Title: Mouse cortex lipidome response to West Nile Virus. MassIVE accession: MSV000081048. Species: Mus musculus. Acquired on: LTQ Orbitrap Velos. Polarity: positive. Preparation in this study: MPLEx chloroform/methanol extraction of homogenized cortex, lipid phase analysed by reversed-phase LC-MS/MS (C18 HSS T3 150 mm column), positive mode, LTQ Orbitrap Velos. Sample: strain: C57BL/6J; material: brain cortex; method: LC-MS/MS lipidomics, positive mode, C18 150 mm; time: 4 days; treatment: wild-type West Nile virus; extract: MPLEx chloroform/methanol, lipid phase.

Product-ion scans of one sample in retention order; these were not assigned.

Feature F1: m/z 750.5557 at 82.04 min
361.297 21
364.186 43
365.199 32
386.220 20
387.332 22
390.194 83
609.578 82
652.566 26
691.417 27
692.850 19
707.614 46
715.636 19
732.620 100
733.654 17

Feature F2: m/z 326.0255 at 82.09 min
222.994 2
223.978 5
224.978 38
233.036 3
266.005 39
266.989 100

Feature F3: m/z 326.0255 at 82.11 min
95.123 8
204.184 7
221.263 6
223.142 6
233.152 6
238.091 7
252.288 7
253.252 6
266.023 100
267.104 40
284.198 13
307.239 12
308.198 52
309.330 26

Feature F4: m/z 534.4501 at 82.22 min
449.102 22
452.414 13
453.101 14
463.042 17
474.173 59
475.223 13
476.207 24
477.206 17
491.114 15
492.397 15
499.008 29
503.718 13
516.679 100
517.543 34

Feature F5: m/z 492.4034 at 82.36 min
270.272 14
404.422 4
407.073 9
409.201 3
429.190 7
432.094 12
433.249 6
434.262 5
447.279 100
456.296 5
457.279 4
474.430 33
475.333 10
483.985 5

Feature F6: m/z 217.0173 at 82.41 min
114.060 13
114.946 5
133.034 7
143.136 10
145.022 10
154.189 5
155.076 58
157.028 93
157.952 40
173.084 100
175.174 35
176.088 15
189.136 12
199.059 98

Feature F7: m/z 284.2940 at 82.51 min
88.120 5
114.149 7
133.038 7
135.122 7
186.199 5
197.811 5
224.108 6
238.874 8
240.895 5
242.245 7
248.291 17
249.207 36
257.036 5
266.315 100

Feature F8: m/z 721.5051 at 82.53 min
513.498 32
580.750 32
595.404 54
606.596 52
615.620 27
623.570 51
636.120 27
639.044 40
661.516 72
662.993 60
685.362 25
703.285 100
704.369 56
712.608 28

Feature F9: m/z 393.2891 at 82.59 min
148.978 18
151.043 23
251.155 11
277.245 10
279.127 12
281.150 24
287.059 18
295.328 9
305.143 12
311.073 10
333.337 39
335.364 16
349.244 12
375.322 100

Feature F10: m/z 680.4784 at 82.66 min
518.134 8
537.150 8
562.473 10
595.181 27
620.307 22
624.431 47
625.196 8
635.939 15
644.568 10
650.493 12
661.764 11
662.527 100
663.425 40
672.553 8

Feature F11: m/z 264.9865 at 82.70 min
95.085 5
97.101 4
109.101 4
111.117 2
121.101 3
135.117 3
149.132 3
221.992 4
222.976 100
223.977 72
224.978 23
247.241 5
264.986 47

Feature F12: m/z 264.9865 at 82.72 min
125.088 6
135.104 7
138.079 7
149.131 11
151.077 9
165.204 7
191.162 9
195.089 8
205.230 7
207.079 6
219.224 10
229.126 10
246.298 13
247.178 100

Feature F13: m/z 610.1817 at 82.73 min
149.044 17
167.055 2
221.084 31
239.094 14
266.999 4
281.050 15
283.262 11
285.009 27
299.061 16
344.973 4
355.069 100
400.984 12
415.034 7
418.995 6

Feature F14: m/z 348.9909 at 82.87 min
109.100 56
133.162 32
181.118 33
184.985 74
245.753 29
256.829 36
288.981 100
340.369 35

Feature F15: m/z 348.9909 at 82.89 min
135.140 9
195.130 17
266.922 19
277.281 12
288.260 9
289.081 21
291.167 12
292.360 10
305.246 13
321.193 24
322.248 10
330.237 52
331.280 100
332.183 22

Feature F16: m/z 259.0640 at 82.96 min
139.131 6
157.017 14
159.099 8
175.017 11
185.154 10
195.164 8
199.120 27
201.113 16
213.167 34
214.055 7
216.191 11
217.120 20
231.127 7
241.187 100

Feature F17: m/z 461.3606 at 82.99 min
141.024 35
255.203 28
289.118 30
303.140 46
321.260 22
329.309 17
376.121 22
378.951 20
387.194 25
401.161 44
403.143 15
415.392 18
443.293 100
444.253 41

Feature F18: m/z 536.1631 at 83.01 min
149.044 55
167.055 11
221.083 11
223.063 10
239.095 4
281.050 94
299.061 100
341.017 14
344.975 15
359.028 14
415.035 58
417.856 5
476.871 9
503.106 10

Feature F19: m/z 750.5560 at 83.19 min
364.354 38
365.284 36
366.244 26
386.320 26
390.279 98
609.478 100
652.660 21
665.309 24
690.578 29
707.618 50
714.573 19
731.755 25
732.568 58
733.537 40

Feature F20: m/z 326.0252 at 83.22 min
222.994 2
223.977 5
224.978 39
233.036 3
266.005 43
266.989 100

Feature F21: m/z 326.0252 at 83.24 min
194.194 5
197.159 4
213.041 4
220.181 4
234.100 4
238.042 13
266.006 100
267.093 49
268.066 5
280.288 5
282.815 4
307.232 11
308.256 43
309.176 14

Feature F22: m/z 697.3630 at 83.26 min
305.313 12
311.301 35
323.297 56
340.004 9
441.306 11
577.586 12
593.016 8
599.498 100
612.179 7
615.124 7
637.372 12
639.424 12
679.565 26
680.397 59

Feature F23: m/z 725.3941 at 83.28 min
333.317 9
340.142 7
351.330 25
605.582 15
626.797 9
627.528 100
640.026 11
665.495 10
666.521 6
667.475 10
681.546 11
706.773 13
707.700 19
708.531 8

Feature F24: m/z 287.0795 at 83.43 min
105.042 12
138.968 3
154.998 3
176.968 100
187.031 3
195.003 4
204.956 4
213.129 4
227.139 4
231.067 5
241.131 3
245.090 4
259.158 3
268.979 23

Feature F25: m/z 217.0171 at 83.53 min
107.020 7
123.861 6
143.089 14
147.103 14
155.105 40
157.060 100
157.938 7
159.145 15
161.173 9
173.121 66
175.120 28
176.032 12
199.132 84
200.042 19

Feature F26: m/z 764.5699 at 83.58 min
184.016 5
579.588 5
623.542 100
634.146 2
660.250 2
679.263 3
682.518 3
706.809 4
721.692 2
729.322 3
746.524 6
747.611 8

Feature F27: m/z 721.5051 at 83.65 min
435.034 28
533.484 29
580.539 39
606.604 54
623.580 30
636.120 50
639.235 24
647.559 48
661.454 100
685.321 31
693.752 24
702.919 53
703.625 79
704.465 44

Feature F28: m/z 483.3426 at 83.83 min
227.185 27
311.180 25
329.148 45
337.177 24
343.392 20
353.256 42
395.284 24
398.092 19
409.382 26
423.184 61
424.404 25
425.168 41
465.427 88
466.348 100

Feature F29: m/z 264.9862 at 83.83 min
95.085 4
97.101 4
109.101 4
111.117 3
121.101 3
135.117 3
149.132 2
221.992 4
222.976 100
223.977 67
224.978 25
247.241 7
264.986 46

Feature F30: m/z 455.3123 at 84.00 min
223.160 23
265.131 21
267.137 19
323.184 35
325.197 38
329.259 17
367.305 30
370.088 19
381.335 84
395.201 91
397.277 38
423.292 22
437.488 100
438.369 36
